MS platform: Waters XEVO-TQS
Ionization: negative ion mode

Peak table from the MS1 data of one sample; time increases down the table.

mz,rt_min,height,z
211.101,0.24,1.8e6,-
552.696,0.51,1.6e6,-
215.197,0.58,1.7e6,-
373.482,0.58,1.5e6,-
186.523,0.61,1.7e6,-
373.738,0.65,1.8e6,-
314.789,0.68,1.8e6,-
552.248,0.68,1.5e6,-
313.829,0.71,1.8e6,-
313.573,0.78,1.7e6,-
214.301,0.82,1.9e6,-
549.944,0.85,1.5e6,-
246.752,0.95,1.8e6,-
630.142,0.95,1.4e6,-
97.108,1.02,1.3e6,-
235.935,1.05,1.8e6,-
162.073,1.09,1.8e6,-
629.438,1.12,1.8e6,-
170.842,1.12,1.4e6,-
254.880,1.16,1.7e6,-
96.468,1.16,1.3e6,-
551.288,1.22,1.9e6,-
628.990,1.22,1.7e6,-
630.463,1.26,1.5e6,-
186.715,1.33,1.8e6,-
170.778,1.33,1.8e6,-
551.096,1.43,1.7e6,-
96.596,1.50,1.6e6,-
186.971,1.60,1.7e6,-
288.739,1.73,1.8e6,-
210.653,1.77,1.8e6,-
509.237,1.84,1.4e6,-
263.201,1.87,1.5e6,-
433.007,1.90,1.5e6,-
156.377,1.94,1.9e6,-
97.044,1.94,1.4e6,-
412.205,1.97,1.8e6,-
432.111,2.04,1.7e6,-
552.248,2.04,1.7e6,-
96.980,2.07,1.9e6,-
551.288,2.07,1.7e6,-
551.544,2.07,1.7e6,-
140.567,2.11,1.8e6,-
157.145,2.11,1.5e6,-
141.079,2.11,1.5e6,-
628.862,2.11,1.4e6,-
194.908,2.11,1.2e6,-
274.338,2.18,1.8e6,-
628.798,2.18,1.7e6,-
96.660,2.21,1.6e6,-
96.596,2.24,1.8e6,-
370.026,2.28,1.8e6,-
286.307,2.28,1.7e6,-
262.561,2.31,1.7e6,-
186.843,2.31,1.5e6,-
96.852,2.35,1.8e6,-
628.606,2.35,1.8e6,-
449.136,2.35,1.7e6,-
510.837,2.35,1.5e6,-
156.377,2.38,1.8e6,-
314.789,2.38,1.3e6,-
412.269,2.41,1.7e6,-
96.788,2.45,1.9e6,-
313.637,2.45,1.5e6,-
186.715,2.45,1.5e6,-
552.632,2.48,1.8e6,-
373.226,2.48,1.8e6,-
373.674,2.48,1.8e6,-
140.503,2.48,1.8e6,-
156.312,2.48,1.4e6,-
96.468,2.48,1.3e6,-
432.943,2.48,1.1e6,-
288.803,2.51,1.2e6,-
274.978,2.55,1.5e6,-
551.416,2.55,1.5e6,-
374.762,2.58,1.3e6,-
262.817,2.62,1.6e6,-
263.137,2.62,1.4e6,-
295.460,2.62,1.3e6,-
286.243,2.65,1.9e6,-
552.120,2.65,1.8e6,-
373.290,2.65,1.3e6,-
552.696,2.68,1.7e6,-
628.094,2.68,1.6e6,-
98.772,2.72,1.2e6,-
235.231,2.75,1.8e6,-
551.800,2.75,1.5e6,-
552.184,2.82,1.5e6,-
510.005,2.85,1.8e6,-
141.015,2.89,1.7e6,-
156.185,2.89,1.4e6,-
552.056,2.89,1.3e6,-
313.253,2.92,1.8e6,-
629.118,2.92,1.7e6,-
187.035,2.92,1.4e6,-
628.542,2.96,1.9e6,-
551.352,2.96,1.7e6,-
313.381,2.99,1.3e6,-
96.852,3.02,1.8e6,-
412.717,3.06,1.7e6,-
550.968,3.09,1.7e6,-
509.877,3.09,1.6e6,-
551.096,3.13,1.5e6,-
263.009,3.13,1.4e6,-
274.338,3.16,1.8e6,-
140.951,3.16,1.6e6,-
374.506,3.16,1.5e6,-
140.759,3.16,1.4e6,-
313.893,3.19,1.9e6,-
215.133,3.19,1.8e6,-
286.307,3.19,1.6e6,-
448.112,3.23,1.6e6,-
209.117,3.26,1.9e6,-
262.625,3.26,1.8e6,-
157.145,3.26,1.7e6,-
140.567,3.26,1.6e6,-
214.301,3.30,1.7e6,-
210.525,3.33,1.4e6,-
186.523,3.33,1.3e6,-
629.438,3.36,1.7e6,-
156.505,3.40,1.2e6,-
510.837,3.43,1.7e6,-
507.957,3.43,1.5e6,-
629.054,3.47,1.7e6,-
627.966,3.47,1.5e6,-
274.402,3.50,1.3e6,-
412.525,3.53,1.9e6,-
551.352,3.53,1.5e6,-
186.459,3.53,1.5e6,-
141.143,3.53,1.4e6,-
552.440,3.57,1.8e6,-
288.803,3.57,1.7e6,-
96.724,3.57,1.6e6,-
170.714,3.57,1.6e6,-
432.047,3.57,1.3e6,-
97.044,3.60,1.8e6,-
262.945,3.60,1.8e6,-
288.867,3.60,1.5e6,-
373.226,3.60,1.3e6,-
247.072,3.60,1.2e6,-
551.608,3.64,1.7e6,-
214.301,3.64,1.6e6,-
295.268,3.64,1.4e6,-
288.547,3.64,1.3e6,-
263.009,3.67,1.7e6,-
262.881,3.67,1.5e6,-
552.312,3.70,1.8e6,-
187.099,3.70,1.8e6,-
274.850,3.70,1.7e6,-
286.243,3.70,1.6e6,-
551.096,3.74,1.8e6,-
274.722,3.77,1.7e6,-
262.625,3.81,1.8e6,-
208.349,3.84,1.7e6,-
262.753,3.84,1.4e6,-
551.416,3.87,1.6e6,-
314.789,3.87,1.2e6,-
552.120,3.87,1.1e6,-
373.802,3.91,1.7e6,-
295.716,3.91,1.4e6,-
161.753,3.94,1.8e6,-
208.285,3.94,1.5e6,-
509.941,3.94,1.5e6,-
552.632,3.98,1.8e6,-
364.713,3.98,1.8e6,-
274.338,3.98,1.7e6,-
140.759,3.98,1.6e6,-
288.739,3.98,1.3e6,-
313.509,4.01,1.5e6,-
175.258,4.01,1.5e6,-
97.044,4.04,1.3e6,-
412.845,4.08,1.8e6,-
628.734,4.08,1.8e6,-
286.371,4.11,1.5e6,-
688.451,4.11,1.4e6,-
157.145,4.15,1.7e6,-
186.523,4.15,1.7e6,-
262.689,4.15,1.6e6,-
374.570,4.15,1.4e6,-
140.951,4.15,1.4e6,-
288.675,4.18,1.8e6,-
186.907,4.18,1.6e6,-
96.916,4.21,1.8e6,-
373.290,4.25,1.7e6,-
274.850,4.25,1.5e6,-
186.715,4.28,1.8e6,-
274.210,4.32,1.7e6,-
263.137,4.32,1.7e6,-
156.120,4.32,1.7e6,-
448.880,4.35,1.9e6,-
551.928,4.35,1.8e6,-
156.377,4.35,1.6e6,-
96.788,4.35,1.5e6,-
186.779,4.42,1.4e6,-
431.855,4.45,1.9e6,-
552.376,4.45,1.8e6,-
628.414,4.45,1.7e6,-
295.204,4.45,1.7e6,-
552.632,4.45,1.5e6,-
373.482,4.45,1.2e6,-
